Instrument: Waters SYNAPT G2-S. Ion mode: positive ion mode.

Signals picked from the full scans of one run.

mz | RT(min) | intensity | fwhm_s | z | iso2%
948.896 | 17.79 | 7.1e5 | 14 | 1 | -
974.911 | 17.79 | 2.3e5 | 14 | 1 | -
969.823 | 17.79 | 2.2e5 | 14 | 1 | -
953.850 | 17.79 | 2.0e5 | 14 | 1 | -
703.659 | 17.79 | 1.1e5 | 26 | - | -
995.841 | 17.79 | 7.7e4 | 14 | 1 | -
979.867 | 17.79 | 6.8e4 | 14 | - | -
1000.926 | 17.79 | 3.4e4 | 14 | - | -
439.414 | 17.79 | 1.6e4 | 35 | - | -
936.895 | 17.84 | 3.6e5 | 14 | 1 | 16
957.823 | 17.84 | 1.3e5 | 14 | 1 | 24
941.850 | 17.84 | 1.2e5 | 14 | 1 | -
716.663 | 17.84 | 1.0e4 | 20 | - | -
962.910 | 17.92 | 6.8e5 | 14 | 1 | -
988.927 | 17.92 | 2.6e5 | 14 | 1 | -
983.841 | 17.92 | 2.1e5 | 14 | 1 | -
967.865 | 17.92 | 1.8e5 | 14 | 1 | -
1009.857 | 17.92 | 8.7e4 | 14 | - | -
993.879 | 17.92 | 7.1e4 | 14 | 1 | -
1014.941 | 17.92 | 4.8e4 | 14 | 1 | -
453.430 | 17.92 | 1.3e4 | 26 | - | -
950.910 | 17.97 | 4.7e5 | 14 | 1 | -
976.926 | 17.97 | 4.1e5 | 14 | 1 | -
677.644 | 17.97 | 3.4e5 | 23 | 1 | 9
971.840 | 17.97 | 1.5e5 | 14 | 1 | -
997.856 | 17.97 | 1.4e5 | 14 | 1 | -
955.865 | 17.97 | 1.3e5 | 14 | 1 | -
981.881 | 17.97 | 1.2e5 | 14 | 1 | -
704.663 | 17.97 | 4.8e4 | 26 | - | -
1028.958 | 17.97 | 2.9e4 | 12 | - | -
653.571 | 17.97 | 1.0e4 | 29 | - | -
729.675 | 17.97 | 9.3e3 | 17 | - | -
1002.942 | 18.02 | 1.1e5 | 17 | 1 | -
1023.872 | 18.02 | 4.3e4 | 12 | - | -
691.659 | 18.07 | 2.9e5 | 26 | 1 | 9
964.926 | 18.07 | 2.8e5 | 12 | 1 | 17
985.855 | 18.07 | 1.0e5 | 12 | 1 | -
969.880 | 18.07 | 8.5e4 | 12 | 1 | -
1042.972 | 18.07 | 4.9e4 | 12 | - | -
743.691 | 18.07 | 2.2e4 | 26 | 1 | -
798.743 | 18.07 | 1.1e4 | 26 | - | -
990.942 | 18.12 | 2.9e5 | 12 | 1 | -
1016.957 | 18.12 | 1.2e5 | 12 | 1 | -
1011.872 | 18.12 | 1.1e5 | 12 | 1 | -
717.674 | 18.12 | 9.9e4 | 23 | 1 | -
719.690 | 18.12 | 9.1e4 | 26 | 1 | -
995.897 | 18.12 | 8.6e4 | 15 | 1 | -
1037.887 | 18.12 | 4.4e4 | 18 | - | -
1021.913 | 18.12 | 3.9e4 | 12 | 1 | -
978.941 | 18.17 | 1.7e5 | 12 | 1 | -
1004.957 | 18.17 | 1.5e5 | 12 | 1 | -
705.676 | 18.17 | 1.4e5 | 21 | 1 | 11
1030.973 | 18.17 | 7.0e4 | 12 | - | -
999.870 | 18.17 | 6.6e4 | 12 | 1 | -
1025.887 | 18.17 | 5.4e4 | 12 | - | -
983.896 | 18.17 | 5.4e4 | 12 | 1 | -
1009.913 | 18.17 | 4.7e4 | 12 | - | -
731.690 | 18.17 | 4.2e4 | 24 | 1 | -
891.806 | 18.17 | 3.4e4 | 12 | - | -
757.706 | 18.17 | 1.0e4 | 15 | - | -
733.706 | 18.22 | 3.6e4 | 23 | 1 | -
759.723 | 18.22 | 2.3e4 | 20 | - | -
1018.973 | 18.27 | 1.1e5 | 14 | 1 | -
1044.989 | 18.27 | 9.1e4 | 14 | - | -
992.956 | 18.27 | 8.5e4 | 14 | 1 | -
745.706 | 18.27 | 5.2e4 | 23 | 1 | -
1071.005 | 18.27 | 4.6e4 | 14 | - | -
1039.903 | 18.27 | 4.3e4 | 14 | - | -
1013.883 | 18.27 | 3.8e4 | 23 | - | -
1023.927 | 18.27 | 3.6e4 | 17 | 1 | -
1065.918 | 18.27 | 3.6e4 | 17 | - | -
997.910 | 18.27 | 3.3e4 | 17 | - | -
771.721 | 18.27 | 2.8e4 | 23 | 1 | -
747.720 | 18.33 | 3.3e4 | 23 | - | -
799.751 | 18.33 | 2.0e4 | 20 | - | -
1032.988 | 18.40 | 5.2e4 | 14 | - | -
1006.968 | 18.40 | 4.7e4 | 23 | 1 | -
1059.003 | 18.40 | 2.9e4 | 17 | - | -
1053.916 | 18.40 | 2.0e4 | 17 | - | -
1011.924 | 18.40 | 1.8e4 | 23 | - | -
1037.943 | 18.40 | 1.8e4 | 20 | - | -
1047.004 | 18.45 | 6.5e4 | 14 | - | -
1073.021 | 18.45 | 4.9e4 | 14 | - | -
773.737 | 18.45 | 4.4e4 | 20 | - | -
1067.934 | 18.45 | 2.6e4 | 14 | - | -
1051.959 | 18.45 | 2.1e4 | 17 | - | -
371.055 | 18.45 | 1.1e4 | 285 | - | -
591.569 | 18.45 | 1.0e4 | 40 | - | -
1020.986 | 18.50 | 4.0e4 | 23 | 1 | -
775.751 | 18.50 | 1.9e4 | 26 | - | -
1025.942 | 18.50 | 1.8e4 | 26 | 1 | -
748.724 | 18.50 | 1.6e4 | 17 | - | -
787.752 | 18.50 | 1.2e4 | 17 | - | -
1061.020 | 18.56 | 4.0e4 | 15 | - | -
919.835 | 18.56 | 3.3e4 | 12 | - | -
1035.004 | 18.56 | 3.1e4 | 12 | - | -
761.736 | 18.56 | 1.4e4 | 20 | - | -
928.666 | 18.56 | 1.3e4 | 347 | - | -
1039.958 | 18.56 | 1.3e4 | 15 | - | -
1075.036 | 18.66 | 3.4e4 | 12 | - | -
1049.019 | 18.66 | 3.2e4 | 12 | - | -
1069.946 | 18.66 | 1.3e4 | 15 | - | -
1053.973 | 18.66 | 1.3e4 | 18 | - | -
1063.034 | 18.71 | 2.4e4 | 12 | - | -
1089.050 | 18.71 | 2.0e4 | 15 | - | -
803.784 | 18.71 | 1.2e4 | 20 | - | -
195.186 | 18.71 | 7.3e3 | 367 | - | -
817.800 | 18.76 | 8.5e3 | 14 | - | -
1077.047 | 18.81 | 1.9e4 | 17 | - | -
927.662 | 18.89 | 2.3e4 | 334 | - | -
134.978 | 18.89 | 1.6e4 | 367 | - | -
333.335 | 18.89 | 1.3e4 | 373 | - | -
311.164 | 18.94 | 2.3e4 | 367 | - | -
708.489 | 18.94 | 6.9e3 | 58 | - | -
195.036 | 18.99 | 2.1e5 | 350 | - | -
679.512 | 18.99 | 2.4e4 | 376 | - | -
576.410 | 18.99 | 1.4e4 | 376 | - | -
209.201 | 18.99 | 1.3e4 | 364 | - | -
116.968 | 19.04 | 3.8e4 | 379 | - | -
427.304 | 19.04 | 1.0e4 | 379 | - | -
283.282 | 19.04 | 6.9e3 | 69 | - | -
228.106 | 19.09 | 3.7e4 | 162 | 1 | -
701.494 | 19.09 | 2.9e4 | 344 | 1 | -
429.089 | 19.09 | 2.9e4 | 70 | 1 | 27
532.384 | 19.09 | 1.5e4 | 373 | 1 | -
223.064 | 19.09 | 1.0e4 | 47 | - | -
643.527 | 19.09 | 9.9e3 | 121 | - | -
287.237 | 19.09 | 9.0e3 | 402 | - | -
787.619 | 19.09 | 7.9e3 | 69 | - | -
258.279 | 19.09 | 6.8e3 | 75 | - | -
341.018 | 19.09 | 6.8e3 | 26 | - | -
355.071 | 19.14 | 4.1e4 | 73 | 1 | 19
281.051 | 19.14 | 1.9e4 | 73 | - | -
620.436 | 19.14 | 1.3e4 | 370 | - | -
196.039 | 19.14 | 1.2e4 | 367 | - | -
503.107 | 19.14 | 1.1e4 | 47 | - | -
445.120 | 19.14 | 9.1e3 | 38 | - | -
221.085 | 19.14 | 8.4e3 | 32 | - | -
371.102 | 19.14 | 8.0e3 | 35 | - | -
237.083 | 19.19 | 4.8e4 | 98 | - | -
360.362 | 19.19 | 2.9e4 | 370 | 1 | -
312.362 | 19.19 | 9.0e3 | 387 | - | -
413.266 | 19.24 | 8.6e4 | 148 | 1 | -
332.331 | 19.24 | 5.6e4 | 373 | - | -
441.298 | 19.24 | 5.4e4 | 148 | 1 | -
304.301 | 19.24 | 1.0e4 | 373 | - | -
789.632 | 19.24 | 8.7e3 | 69 | - | -
828.658 | 19.24 | 8.4e3 | 78 | - | -
853.670 | 19.24 | 8.0e3 | 61 | - | -
689.993 | 19.24 | 7.4e3 | 64 | - | -
886.733 | 19.24 | 7.2e3 | 58 | - | -
469.331 | 19.24 | 7.1e3 | 55 | - | -
704.510 | 19.24 | 7.0e3 | 58 | - | -
667.980 | 19.24 | 7.0e3 | 75 | - | -
645.967 | 19.24 | 6.9e3 | 61 | - | -
814.640 | 19.24 | 6.8e3 | 40 | - | -
457.272 | 19.29 | 3.0e4 | 142 | 1 | 23
769.547 | 19.29 | 1.2e4 | 78 | 2 | -
733.521 | 19.29 | 9.4e3 | 64 | - | -
791.560 | 19.29 | 8.6e3 | 17 | 2 | -
712.006 | 19.29 | 7.4e3 | 43 | - | -
755.531 | 19.29 | 7.2e3 | 20 | - | -
471.287 | 19.29 | 7.0e3 | 43 | - | -
349.183 | 19.29 | 6.8e3 | 32 | - | -
429.240 | 19.37 | 4.3e4 | 142 | 1 | -
511.327 | 19.37 | 9.2e3 | 14 | - | -
489.314 | 19.37 | 8.2e3 | 14 | - | -
90.977 | 19.37 | 7.2e3 | 14 | - | -
577.366 | 19.42 | 1.3e4 | 17 | 2 | -
555.354 | 19.42 | 1.2e4 | 14 | - | -
533.340 | 19.42 | 1.2e4 | 14 | - | -
599.379 | 19.42 | 1.1e4 | 17 | - | -
621.393 | 19.42 | 1.1e4 | 17 | 2 | -
643.405 | 19.42 | 7.8e3 | 17 | 2 | -
168.149 | 19.47 | 3.3e4 | 26 | 1 | -
223.156 | 19.57 | 1.4e4 | 21 | - | -
